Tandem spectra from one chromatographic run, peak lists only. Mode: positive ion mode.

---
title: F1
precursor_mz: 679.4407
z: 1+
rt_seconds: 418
productMz: [591.188,577.066,512.245,511.245,456.387,455.185,415.227,89.061,82.946]
relInt: [6,5,20,100,10,17,11,6,38]

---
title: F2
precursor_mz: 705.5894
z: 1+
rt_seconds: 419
productMz: [705.580,604.532,509.283,117.014,82.945,73.045]
relInt: [100,16,8,20,24,30]

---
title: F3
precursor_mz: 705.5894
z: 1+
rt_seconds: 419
productMz: [705.585,620.119,386.269,197.081]
relInt: [100,18,18,22]

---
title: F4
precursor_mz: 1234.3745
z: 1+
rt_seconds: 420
productMz: [1199.332,1185.311,1170.971,904.247,853.670,697.060,551.015,535.002,503.099,445.120,430.088,429.088,372.113,371.097,355.069,281.050,238.084,237.080,223.065,221.082,121.050,73.048]
relInt: [5,7,5,5,6,7,5,7,11,22,13,61,8,69,100,40,4,9,9,8,16,24]

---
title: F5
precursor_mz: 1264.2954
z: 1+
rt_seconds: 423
productMz: [1099.316,1085.178,847.103,817.092,786.123,728.143,653.133,594.168,519.140,475.037,445.119,429.088,371.102,355.070,326.116,279.117,74.094]
relInt: [24,12,10,28,27,23,5,5,17,34,14,39,100,19,27,23,23]

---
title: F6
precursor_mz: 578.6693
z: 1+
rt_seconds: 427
productMz: [578.662,563.069,543.477,497.392,475.006,435.094,280.169,73.049,71.085]
relInt: [100,11,11,6,2,2,3,5,7]

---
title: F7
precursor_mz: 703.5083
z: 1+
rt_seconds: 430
productMz: [646.543,645.536,619.536,384.363,143.012,135.093,87.044,80.948]
relInt: [4,58,11,7,12,29,14,100]

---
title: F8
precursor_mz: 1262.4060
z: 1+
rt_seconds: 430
productMz: [563.075,519.130,503.109,488.156,445.122,431.088,430.078,429.088,373.099,371.102,357.073,356.072,355.071,295.100,282.048,281.052,265.107,221.084,211.007,207.032,82.945,73.046]
relInt: [10,5,40,7,21,8,21,50,8,29,5,14,100,15,10,31,8,30,5,25,10,12]

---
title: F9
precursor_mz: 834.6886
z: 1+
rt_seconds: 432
productMz: [834.680,672.636,632.023,523.465,521.454,505.115,356.068,278.279,243.207,223.063,221.082,184.072,146.980,134.087]
relInt: [100,8,10,4,26,17,12,9,11,44,35,53,38,12]

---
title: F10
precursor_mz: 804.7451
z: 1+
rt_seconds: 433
productMz: [503.105,491.054,445.117,429.089,397.373,372.097,371.099,357.066,356.066,355.069,341.020,327.966,299.079,282.049,281.051,223.063,208.033,149.063,149.041,133.081,121.048,73.047]
relInt: [8,11,20,16,12,20,39,14,11,100,41,10,10,10,73,13,9,9,12,9,10,31]

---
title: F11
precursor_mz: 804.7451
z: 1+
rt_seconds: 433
productMz: [719.287,689.498,651.148,503.106,447.124,446.117,445.119,430.089,429.085,372.100,371.102,356.071,355.070,341.013,297.085,282.050,281.052,224.061,223.061,221.079,75.042]
relInt: [6,5,20,21,8,9,42,20,58,8,100,56,57,18,13,5,23,25,10,14,7]

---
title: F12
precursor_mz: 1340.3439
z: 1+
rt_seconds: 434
productMz: [892.130,786.122,505.105,503.105,447.115,446.122,445.116,433.090,430.089,429.088,373.101,371.101,357.068,356.069,355.067,342.018,297.097,295.105,283.047,282.050,281.048,75.055]
relInt: [14,14,58,33,36,15,49,20,68,35,37,100,23,24,90,17,25,16,28,17,51,14]

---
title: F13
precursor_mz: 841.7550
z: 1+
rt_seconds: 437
productMz: [503.112,447.118,445.115,430.091,429.089,373.093,372.101,371.100,357.069,356.070,355.071,341.017,297.082,281.052,266.999,231.117,224.066,223.064,207.034,184.072,147.067,73.046]
relInt: [8,10,8,22,50,6,16,36,10,43,100,51,12,79,6,8,7,82,27,30,16,21]

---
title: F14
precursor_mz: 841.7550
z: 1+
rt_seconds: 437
productMz: [824.722,603.111,519.139,504.114,503.104,447.118,446.126,445.119,430.089,429.091,373.100,372.103,371.103,357.066,356.068,355.071,299.080,297.081,282.051,281.051,266.997,223.064]
relInt: [5,5,12,6,7,10,5,29,12,40,7,23,74,8,17,100,9,35,10,32,8,37]

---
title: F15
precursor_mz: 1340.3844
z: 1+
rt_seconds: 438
productMz: [579.117,519.142,506.109,503.105,491.050,446.126,445.118,431.086,430.093,429.083,373.095,372.096,371.103,358.069,357.066,356.069,355.069,343.009,341.019,283.049,281.048,270.003]
relInt: [25,41,18,25,38,28,22,64,49,42,29,28,100,27,35,99,81,35,27,49,66,17]

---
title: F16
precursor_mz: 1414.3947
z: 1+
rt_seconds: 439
productMz: [893.918,728.157,506.114,505.109,503.106,490.762,445.118,433.085,430.091,374.103,373.088,372.098,371.119,371.098,357.067,356.073,355.069,342.017,282.050,281.050,266.997,76.076]
relInt: [19,21,23,24,41,29,78,35,27,23,31,55,26,51,70,56,100,22,27,61,30,22]

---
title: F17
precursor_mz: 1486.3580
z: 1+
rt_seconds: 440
productMz: [1101.109,721.566,653.112,577.124,495.040,445.121,431.085,371.102,355.071,342.025,281.687,75.055]
relInt: [15,89,43,5,17,61,40,100,31,25,7,62]

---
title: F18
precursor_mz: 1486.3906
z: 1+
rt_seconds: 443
productMz: [1037.264,741.188,651.130,519.130,505.102,504.112,503.113,446.119,445.121,444.136,430.087,429.088,373.097,372.094,371.099,369.120,356.066,355.070,342.023,281.049,221.086,147.067]
relInt: [7,9,7,10,18,6,9,15,34,18,14,59,9,6,37,9,27,100,6,24,11,8]

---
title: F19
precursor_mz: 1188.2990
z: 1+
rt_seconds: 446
productMz: [920.726,846.121,721.577,699.057,505.107,430.089,429.087,355.068,343.013,341.012,295.100,281.054,266.997,222.087,221.081,75.057,74.096,73.047]
relInt: [13,16,53,18,15,9,100,77,24,11,20,17,25,5,14,18,10,45]

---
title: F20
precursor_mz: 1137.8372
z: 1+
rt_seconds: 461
productMz: [504.106,503.107,447.120,446.123,445.120,430.090,429.091,372.102,371.101,357.068,356.073,355.071,342.018,341.020,297.082,295.100,281.050,267.000,223.065,221.084,207.034,73.047]
relInt: [8,15,5,13,27,20,61,13,73,12,19,100,9,12,11,5,20,8,7,15,13,4]

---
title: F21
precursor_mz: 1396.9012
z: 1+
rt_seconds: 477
productMz: [725.156,651.147,578.136,503.107,445.113,431.092,430.083,429.095,371.099,369.120,356.072,355.070,341.017,295.099,281.049,266.994,223.061,222.081,90.091,73.045]
relInt: [8,5,4,33,41,15,8,12,100,9,22,52,6,7,19,10,6,23,8,29]

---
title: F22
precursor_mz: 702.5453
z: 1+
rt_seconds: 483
productMz: [702.536,686.610,685.606,685.514,516.342,503.309,415.308,414.308,145.012,144.022,133.083,117.093,89.058]
relInt: [100,6,38,16,9,42,25,10,20,5,32,10,18]

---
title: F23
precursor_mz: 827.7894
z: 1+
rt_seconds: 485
productMz: [827.783,554.504,553.511,552.583]
relInt: [57,5,100,17]

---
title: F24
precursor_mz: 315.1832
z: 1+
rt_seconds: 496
productMz: [297.332,227.086]
relInt: [100,14]

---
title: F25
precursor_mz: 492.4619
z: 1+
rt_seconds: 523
productMz: [492.469,475.433,419.358,335.281,270.318,195.123,149.060,107.051,89.058]
relInt: [17,14,21,59,7,39,52,100,36]

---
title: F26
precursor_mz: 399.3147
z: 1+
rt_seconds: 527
productMz: [399.309,296.288,191.103,101.060]
relInt: [100,22,3,15]

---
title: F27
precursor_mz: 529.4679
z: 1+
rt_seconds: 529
productMz: [529.462,512.391,473.393,372.232,371.225,277.179,221.116,183.100,178.115,177.117,165.051,139.077,133.089,89.061,85.100,85.027,72.088,69.043]
relInt: [54,24,9,50,35,14,100,8,11,9,19,18,16,85,15,5,18,7]

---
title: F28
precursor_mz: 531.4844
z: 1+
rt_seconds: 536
productMz: [417.290,149.059,143.014,115.019,107.049,104.999,89.008,85.100]
relInt: [13,17,43,40,99,53,88,100]

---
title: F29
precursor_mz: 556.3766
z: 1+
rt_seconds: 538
productMz: [540.346,435.372,372.228,371.228,355.175,353.218,221.137,203.128,201.114,183.102,157.083,139.072,133.088,127.077,117.090,89.056,85.101]
relInt: [14,32,16,61,43,17,17,100,77,85,27,29,39,4,47,13,26]

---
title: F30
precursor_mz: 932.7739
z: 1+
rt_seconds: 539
productMz: [271.321,270.316,269.217]
relInt: [14,100,5]

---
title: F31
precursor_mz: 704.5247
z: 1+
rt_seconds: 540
productMz: [704.517,687.631,453.193,195.120,133.087,89.059]
relInt: [100,5,19,17,14,25]

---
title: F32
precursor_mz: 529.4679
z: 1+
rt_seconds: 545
productMz: [529.461,513.389,512.391,484.063,468.358,417.339,371.227,284.177,260.170,259.170,222.121,221.135,221.115,196.128,189.091,178.114,177.111,135.086,133.084,90.062,89.059,87.042]
relInt: [56,13,28,19,13,10,46,51,14,42,18,37,34,20,4,8,28,5,31,18,100,21]

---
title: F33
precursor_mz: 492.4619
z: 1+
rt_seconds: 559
productMz: [419.352,395.414,363.178,308.169,254.248,209.123,207.101,165.056,163.071,107.049,85.103]
relInt: [10,11,6,12,7,5,11,12,8,100,5]

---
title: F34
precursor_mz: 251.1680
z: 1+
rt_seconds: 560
productMz: [224.973,224.093,223.976,205.085,196.965,135.079]
relInt: [4,8,100,10,70,7]

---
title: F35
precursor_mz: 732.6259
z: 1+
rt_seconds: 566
productMz: [714.681,483.268,475.248,457.235,419.191,272.324,227.126,135.081,121.995,120.995,111.078]
relInt: [11,9,12,20,12,14,18,30,14,100,10]

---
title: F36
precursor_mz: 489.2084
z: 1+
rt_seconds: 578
productMz: [489.202,475.380,453.222,195.105,184.977,85.026,69.069]
relInt: [100,41,13,19,53,55,52]

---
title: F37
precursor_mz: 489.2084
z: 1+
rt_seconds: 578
productMz: [233.155]
relInt: [100]

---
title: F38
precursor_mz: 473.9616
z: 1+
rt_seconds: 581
productMz: [457.266,446.943,419.351,223.976,183.123,89.060]
relInt: [5,100,30,36,9,21]

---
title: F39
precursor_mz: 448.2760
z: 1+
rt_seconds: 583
productMz: [314.341,311.058,281.175,267.136,210.120,209.114,191.106,173.094,151.096,149.025,133.083,117.089,86.103,71.085]
relInt: [11,12,7,4,15,16,100,50,27,8,6,17,19,41]

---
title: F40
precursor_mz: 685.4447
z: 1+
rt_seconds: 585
productMz: [685.438,667.640,651.633,650.579,570.397,569.401,566.522,415.314,413.308,359.298,281.117,163.019,161.026,145.020,117.016,99.081]
relInt: [100,7,5,10,4,7,8,47,4,14,11,8,6,40,16,28]

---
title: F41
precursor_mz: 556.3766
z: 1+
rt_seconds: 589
productMz: [434.130,401.214,372.234,371.229,283.173,269.096,247.155,204.126,203.125,201.113,177.114,159.101,133.087,113.058,97.029,89.058]
relInt: [19,5,16,100,9,11,25,14,26,46,12,33,12,11,29,88]

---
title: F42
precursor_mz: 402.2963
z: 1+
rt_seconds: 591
productMz: [402.291,244.103,241.202,178.121,175.112,131.071,91.052]
relInt: [100,6,13,11,5,17,8]

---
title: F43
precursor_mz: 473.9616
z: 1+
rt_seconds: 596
productMz: [446.944,419.934,414.836,383.213,100.113]
relInt: [50,100,14,5,10]

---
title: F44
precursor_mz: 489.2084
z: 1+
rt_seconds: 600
productMz: [489.203,453.220,363.141,195.102,100.113,89.061]
relInt: [100,18,10,70,57,32]

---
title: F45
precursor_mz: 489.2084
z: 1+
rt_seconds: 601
productMz: [489.209,454.229,433.336,231.058,221.112,195.100,70.066]
relInt: [100,11,42,16,51,17,22]

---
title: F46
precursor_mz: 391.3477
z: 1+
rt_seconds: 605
productMz: [212.240,195.123,187.146,149.023,89.061]
relInt: [10,40,12,100,23]

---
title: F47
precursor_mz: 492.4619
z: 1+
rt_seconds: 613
productMz: [465.296,383.302,355.228,209.118,150.063,149.058,135.079,107.050]
relInt: [5,6,30,5,19,46,10,100]

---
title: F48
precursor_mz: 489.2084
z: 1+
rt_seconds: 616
productMz: [453.230,367.210,221.118,195.100,89.061]
relInt: [53,36,47,19,100]

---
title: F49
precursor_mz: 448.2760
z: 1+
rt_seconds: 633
productMz: [431.308,360.184,341.173,323.159,308.183,209.117,192.107,191.106,169.138,149.020,135.044,85.100,73.063]
relInt: [15,8,29,26,10,30,12,100,9,4,31,68,36]

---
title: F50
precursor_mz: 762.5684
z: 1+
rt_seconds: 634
productMz: [762.567,730.511,663.450,571.294,551.328,513.284,505.310,476.253,100.112,88.046]
relInt: [5,18,19,8,17,16,10,24,100,13]

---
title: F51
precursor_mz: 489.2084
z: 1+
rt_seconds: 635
productMz: [453.217,179.104,159.083]
relInt: [100,70,93]

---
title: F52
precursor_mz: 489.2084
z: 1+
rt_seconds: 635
productMz: [453.222,447.379,433.337,123.047,95.086]
relInt: [100,39,16,57,37]

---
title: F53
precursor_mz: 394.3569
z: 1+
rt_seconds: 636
productMz: [377.318,359.208,195.123,175.094,139.076,136.084]
relInt: [11,16,100,15,6,7]

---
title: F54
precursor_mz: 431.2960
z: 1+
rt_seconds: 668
productMz: [415.255,281.177,209.118,191.108,175.112,173.094,133.083,89.058,73.065]
relInt: [12,20,13,8,100,9,14,13,24]

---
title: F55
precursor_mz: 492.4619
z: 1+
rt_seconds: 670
productMz: [460.328,419.348,415.066,241.112,231.100,205.123,167.069,164.115,151.096,149.059,107.048,71.086]
relInt: [15,27,12,18,21,33,19,14,7,15,100,67]

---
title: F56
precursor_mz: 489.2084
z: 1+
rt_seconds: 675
productMz: [453.223,195.101,165.052,162.098]
relInt: [100,60,49,35]

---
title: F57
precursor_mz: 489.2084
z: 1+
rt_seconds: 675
productMz: [489.203,453.216,298.338,284.147,165.055,71.086]
relInt: [100,10,8,29,73,31]

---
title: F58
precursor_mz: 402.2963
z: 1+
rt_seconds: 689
productMz: [175.111,131.070,103.077,89.057]
relInt: [24,42,56,100]

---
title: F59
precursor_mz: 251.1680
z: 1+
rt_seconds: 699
productMz: [223.977,209.115,196.966,191.106]
relInt: [100,24,94,7]

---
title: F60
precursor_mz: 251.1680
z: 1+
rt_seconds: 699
productMz: [224.866,223.976,205.120,196.965,177.127]
relInt: [4,100,6,10,6]

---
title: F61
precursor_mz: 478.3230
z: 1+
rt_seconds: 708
productMz: [322.070,321.254,251.167,209.117,161.093,135.079,133.060,100.110,90.065]
relInt: [6,16,10,83,29,100,17,11,12]

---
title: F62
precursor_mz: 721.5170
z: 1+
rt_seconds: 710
productMz: [556.528,471.239,397.276,301.230]
relInt: [4,11,100,25]

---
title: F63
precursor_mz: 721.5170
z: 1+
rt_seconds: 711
productMz: [704.708,398.275,313.272,289.134]
relInt: [34,79,100,60]

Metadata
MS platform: 6560 Q-TOF LC/MS
Study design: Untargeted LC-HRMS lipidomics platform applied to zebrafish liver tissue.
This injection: run type: pooled QC
Title: Lipidomics of zebrafish liver tissues
Tags: lipidomics
